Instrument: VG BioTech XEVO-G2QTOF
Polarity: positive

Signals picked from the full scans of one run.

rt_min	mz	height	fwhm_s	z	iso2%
3.47	113.963	2.1e2	6	-	-
3.47	127.078	1.8e2	7	-	-
3.47	143.038	1.2e2	4	-	-
3.50	165.127	1.7e2	4	-	-
3.53	112.017	1.4e2	4	-	-
3.53	709.215	1.2e2	8	-	-
3.54	433.114	2.8e2	3	-	-
3.55	451.126	3.0e2	4	-	-
3.55	199.986	1.3e2	7	-	-
3.56	571.184	3.3e2	7	2	-
3.56	359.167	2.8e2	4	-	-
3.56	393.057	2.3e2	4	-	-
3.56	175.148	2.3e2	2	-	-
3.56	149.932	2.1e2	3	-	-
3.57	186.957	3.9e2	9	-	-
3.57	293.106	1.6e2	3	-	-
3.58	110.018	3.3e2	3	-	-
3.58	173.131	1.3e2	4	-	-
3.58	421.150	1.8e2	3	-	-
3.58	189.127	1.6e2	5	-	-
3.58	571.688	1.3e2	2	-	-
3.59	128.950	4.0e2	5	-	-
3.59	130.011	2.1e2	3	-	-
3.59	154.988	1.9e2	7	-	-
3.59	141.960	1.7e2	9	-	-
3.59	111.983	1.2e2	7	-	-
3.59	110.520	1.2e2	15	-	-
3.59	375.141	2.8e2	2	-	-
3.60	137.058	1.2e2	3	-	-
3.60	339.116	1.7e2	2	-	-
3.60	665.225	1.2e2	4	-	-
3.61	137.095	1.6e2	3	-	-
3.64	182.984	3.3e2	5	-	-
3.64	627.172	1.8e2	4	-	-
3.64	225.113	1.3e2	4	-	-
3.64	184.987	1.2e2	7	-	-
3.64	183.100	2.3e2	3	-	-
3.64	542.678	2.0e2	4	-	-
3.65	199.985	1.8e2	6	-	-
3.65	443.302	2.5e2	3	-	-
3.66	449.112	2.7e2	3	-	-
3.66	225.159	2.4e2	4	-	-
3.66	143.041	1.2e2	5	-	-
3.67	167.108	1.4e2	4	-	-
3.67	666.236	1.3e2	6	-	-
3.68	130.050	1.6e2	6	-	-
3.68	434.198	1.3e2	2	-	-
3.69	148.062	1.4e2	6	-	-
3.69	110.098	1.2e2	4	-	-
3.69	113.964	1.7e2	9	-	-
3.69	166.085	1.2e2	3	-	-
3.69	391.078	1.2e2	2	-	-
3.70	293.102	2.2e2	5	-	-
3.70	211.155	2.0e2	3	-	-
3.70	465.103	1.8e2	2	-	-
3.70	207.132	1.2e2	6	-	-
3.71	219.151	3.1e2	4	-	-
3.71	225.146	1.7e2	2	-	-
3.71	571.681	1.3e2	4	-	-
3.71	549.172	1.7e2	2	-	-
3.71	149.930	1.6e2	3	-	-
3.71	563.193	1.6e2	3	-	-
3.71	178.060	1.4e2	3	-	-
3.71	202.953	1.4e2	3	-	-
3.72	355.107	3.6e2	10	-	-
3.72	935.244	1.3e2	6	-	-
3.72	148.055	1.2e2	7	-	-
3.72	207.138	2.5e2	3	-	-
3.72	189.126	2.4e2	5	-	-
3.72	125.096	1.5e2	5	-	-
3.73	242.173	3.3e2	3	-	-
3.73	144.086	1.5e2	2	-	-
3.73	391.073	2.9e2	2	-	-
3.73	625.144	1.5e2	4	-	-
3.74	110.020	4.2e2	2	-	-
3.74	154.991	1.9e2	6	-	-
3.75	169.978	3.4e2	5	-	-
3.75	225.149	1.7e2	4	-	-
3.75	506.102	1.6e2	5	-	-
3.75	181.123	1.3e2	2	-	-
3.75	308.096	1.2e2	2	-	-
3.75	527.617	1.2e2	5	-	-
3.75	373.069	1.7e2	8	-	-
3.75	143.038	1.7e2	6	-	-
3.75	147.931	1.3e2	7	-	-
3.79	433.138	3.5e2	4	-	-
3.79	137.099	2.4e2	3	-	-
3.79	148.060	1.2e2	7	-	-
3.80	384.171	1.8e2	3	-	-
3.80	129.089	1.3e2	7	-	-
3.80	199.993	1.2e2	6	-	-
3.81	182.983	1.9e2	5	-	-
3.81	438.030	1.3e2	4	-	-
3.82	934.277	3.1e2	4	-	-
3.82	651.211	1.6e2	3	-	-
3.82	112.020	1.5e2	9	-	-
3.82	130.049	1.3e2	8	-	-
3.82	128.950	2.9e2	4	-	-
3.82	482.020	1.3e2	5	-	-
3.83	207.140	3.2e2	6	-	-
3.83	371.207	2.8e2	2	-	-
3.84	359.166	3.0e2	2	-	-
3.84	182.987	2.4e2	9	-	-
3.84	202.950	1.8e2	3	-	-
3.84	217.119	1.1e2	2	-	-
3.84	169.976	3.2e2	12	-	-
3.84	446.182	2.4e2	3	-	-
3.85	533.255	2.0e2	4	-	-
3.85	852.292	1.3e2	3	-	-
3.85	171.994	2.2e2	2	-	-
3.85	607.145	1.8e2	2	-	-
3.85	102.014	1.4e2	3	-	-
3.86	209.156	2.2e2	2	-	-
3.86	425.150	1.7e2	6	-	-
3.86	181.124	1.5e2	4	-	-
3.86	620.245	1.2e2	2	-	-
3.86	325.066	2.1e2	2	-	-
3.86	155.107	2.1e2	2	-	-
3.86	130.051	1.7e2	2	-	-
3.86	111.522	1.3e2	1	-	-
3.87	649.224	3.5e2	1	-	-
3.87	933.249	3.3e2	3	-	-
3.87	645.180	2.0e2	2	-	-
3.87	503.183	1.8e2	2	-	-
3.87	446.170	1.7e2	1	-	-
3.87	533.203	1.5e2	2	-	-
3.87	517.140	2.3e2	3	-	-
3.87	622.269	1.9e2	3	-	-
3.87	283.057	1.8e2	2	-	-
3.87	184.986	1.7e2	3	-	-
3.87	933.287	1.4e2	1	-	-
3.87	147.930	1.1e2	5	-	-
3.88	137.094	1.2e2	6	-	-
3.88	355.098	2.6e2	7	-	-
3.88	154.989	2.4e2	9	-	-
3.88	932.261	1.1e2	3	-	-
3.89	484.137	1.1e2	2	-	-
3.90	130.008	2.8e2	14	-	-
3.90	128.951	2.7e2	8	-	-
3.90	632.222	1.5e2	4	-	-
3.93	535.144	3.4e2	4	-	-
3.93	511.193	2.4e2	4	-	-
3.93	167.106	2.3e2	4	-	-
3.93	343.083	2.1e2	4	-	-
3.93	141.961	1.8e2	4	-	-
3.94	224.167	2.2e2	5	-	-
3.94	609.168	1.3e2	6	-	-
3.95	133.101	3.4e2	5	-	-
3.95	613.178	2.4e2	1	-	-
3.96	363.143	3.2e2	2	-	-
3.96	533.261	2.2e2	3	-	-
3.96	650.231	1.6e2	1	-	-
3.96	315.144	1.5e2	4	-	-
3.96	113.964	1.3e2	5	-	-
3.96	533.274	1.1e2	4	-	-
3.97	371.214	1.4e2	2	-	-
3.97	314.156	1.2e2	3	-	-
3.97	355.116	1.2e2	3	-	-
3.98	235.136	1.9e2	2	-	-
3.98	128.954	1.4e2	2	-	-
3.98	89.508	1.7e2	2	-	-
3.98	242.982	1.2e2	1	-	-
3.98	199.989	2.2e2	2	-	-
3.98	835.280	1.8e2	2	-	-
3.98	563.185	1.4e2	3	-	-
3.98	148.062	1.3e2	2	-	-
3.99	355.106	2.7e2	4	-	-
3.99	179.111	1.4e2	1	-	-
3.99	489.171	2.0e2	1	-	-
3.99	181.123	1.9e2	4	-	-
3.99	112.021	1.7e2	2	-	-
3.99	544.164	1.6e2	1	-	-
3.99	147.933	1.3e2	1	-	-
4.00	185.114	1.6e2	2	-	-
4.00	343.081	3.5e2	3	-	-
4.00	834.274	2.2e2	2	-	-
4.00	371.207	2.1e2	1	-	-
4.00	433.114	2.0e2	2	-	-
4.00	171.988	1.8e2	2	-	-
4.00	465.116	1.8e2	2	-	-
4.00	503.188	1.6e2	2	-	-
4.00	147.045	1.4e2	2	-	-
4.00	181.118	1.4e2	3	-	-
4.00	148.058	1.3e2	3	-	-
4.00	110.020	3.8e2	18	-	-
4.00	206.080	3.1e2	2	-	-
4.00	582.170	2.5e2	1	-	-
4.00	111.024	2.0e2	3	-	-
4.01	128.949	2.4e2	2	-	-
4.01	511.098	2.4e2	4	-	-
4.01	141.960	1.8e2	2	-	-
4.01	155.106	1.7e2	3	-	-
4.01	465.090	1.1e2	2	-	-
4.01	167.107	1.4e2	6	-	-
4.02	836.263	2.8e2	3	-	-
4.02	209.156	3.5e2	2	-	-
4.02	190.959	1.2e2	5	-	-
4.03	449.113	3.3e2	3	-	-
4.03	355.101	2.9e2	2	-	-
4.03	89.507	1.6e2	2	-	-
